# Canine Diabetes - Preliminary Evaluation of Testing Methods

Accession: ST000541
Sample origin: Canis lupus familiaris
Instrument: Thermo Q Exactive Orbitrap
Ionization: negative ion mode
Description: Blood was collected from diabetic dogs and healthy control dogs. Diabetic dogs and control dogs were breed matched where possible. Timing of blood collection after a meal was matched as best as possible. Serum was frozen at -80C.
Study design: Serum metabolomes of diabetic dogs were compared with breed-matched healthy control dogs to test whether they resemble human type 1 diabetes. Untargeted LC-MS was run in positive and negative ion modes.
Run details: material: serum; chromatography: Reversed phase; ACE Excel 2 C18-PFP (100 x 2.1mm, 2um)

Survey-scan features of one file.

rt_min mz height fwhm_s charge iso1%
0.68 654.5373 1.5e5 2 - -
0.68 663.5700 1.5e5 2 - -
0.68 610.6288 1.5e5 2 - -
0.68 590.5831 1.4e5 2 - -
0.68 565.6061 1.4e5 2 - -
0.68 134.8654 1.3e5 3 - -
0.68 556.6844 1.2e5 2 - -
0.68 614.6417 1.2e5 2 - -
0.68 541.6402 1.2e5 2 - -
0.68 545.6557 1.2e5 2 - -
0.68 800.4068 1.1e5 1 - -
0.68 547.6533 1.1e5 2 - -
0.68 666.5908 1.1e5 1 - -
0.68 750.5072 1.0e5 1 - -
0.68 673.5985 9.9e4 2 - -
0.68 536.6269 9.7e4 1 - -
0.68 574.6153 4.5e5 2 - -
0.68 576.6584 3.6e5 2 - -
0.68 626.5833 2.9e5 2 1 54
0.68 808.4575 2.1e5 2 - -
0.68 625.5613 2.1e5 1 - -
0.68 342.7792 2.1e5 2 - -
0.68 575.6343 2.0e5 2 - -
0.68 657.5595 1.9e5 2 - -
0.68 664.5660 1.9e5 2 - -
0.68 604.6123 1.9e5 2 - -
0.68 662.5722 1.9e5 1 - -
0.68 659.5564 1.7e5 2 - -
0.68 697.5661 1.7e5 2 - -
0.68 681.5233 1.4e5 1 - -
0.68 683.5177 1.4e5 1 - -
0.68 920.3711 1.3e5 2 - -
0.68 754.5225 1.2e5 1 - -
0.68 637.5653 1.1e5 1 - -
0.68 487.6983 1.0e5 2 - -
0.68 596.5816 1.0e5 2 - -
0.68 818.4893 9.7e4 2 - -
0.68 597.6003 9.1e4 1 - -
0.68 628.5790 5.9e5 2 1 39
0.68 638.6085 5.3e5 2 1 34
0.68 806.4546 4.4e5 2 - -
0.68 814.4821 3.8e5 2 - -
0.68 566.6269 3.6e5 2 - -
0.68 603.6142 2.1e5 2 - -
0.68 599.5995 2.0e5 2 - -
0.68 594.5839 2.0e5 2 - -
0.68 653.5427 1.8e5 2 - -
0.68 690.5368 1.8e5 2 - -
0.68 647.5297 1.7e5 1 - -
0.68 668.5861 1.6e5 1 - -
0.68 746.4949 1.6e5 2 - -
0.68 692.5490 1.5e5 2 1 56
0.68 595.5834 1.5e5 2 - -
0.68 635.5888 1.5e5 2 - -
0.68 515.6785 1.4e5 2 - -
0.68 740.4763 1.3e5 1 - -
0.68 738.4622 1.2e5 2 - -
0.68 602.6143 1.2e5 1 - -
0.68 820.5094 1.2e5 2 - -
0.68 872.4352 1.1e5 2 - -
0.68 702.5121 1.0e5 2 - -
0.68 544.6576 9.8e4 1 - -
0.68 675.5736 8.6e4 2 - -
0.68 488.6980 8.0e4 1 - -
0.69 804.4547 6.1e5 2 - -
0.69 468.6801 4.2e5 2 - -
0.69 518.6984 3.8e5 2 - -
0.69 636.6121 3.6e5 2 1 43
0.69 508.6703 3.3e5 2 - -
0.69 820.4231 2.4e5 2 - -
0.69 507.6471 2.1e5 2 - -
0.69 623.5636 1.9e5 2 - -
0.69 605.6140 1.9e5 1 - -
0.69 684.5412 1.8e5 2 - -
0.69 800.4582 1.8e5 2 - -
0.69 400.7378 1.8e5 2 - -
0.69 824.4196 1.7e5 2 - -
0.69 608.6339 1.7e5 2 - -
0.69 593.5862 1.6e5 2 - -
0.69 652.5406 1.5e5 2 - -
0.69 700.5645 1.4e5 2 - -
0.69 655.5387 1.3e5 1 - -
0.69 666.5426 1.3e5 1 - -
0.69 546.6548 1.3e5 2 - -
0.69 604.5674 1.2e5 1 - -
0.69 644.5536 1.1e5 2 - -
0.69 672.5565 1.0e5 1 - -
0.69 706.4966 8.9e4 1 - -
0.69 296.8006 6.5e5 2 - -
0.69 352.7622 6.0e5 2 - -
0.69 398.7407 5.9e5 2 - -
0.69 586.5945 4.7e5 2 - -
0.69 304.8324 4.6e5 2 - -
0.69 350.7651 4.1e5 2 - -
0.69 696.5694 4.1e5 2 - -
0.69 410.7212 3.8e5 2 - -
0.69 478.7087 3.5e5 2 - -
0.69 588.5931 3.5e5 2 - -
0.69 172.0227 3.5e5 2 - -
0.69 698.5647 3.4e5 2 - -
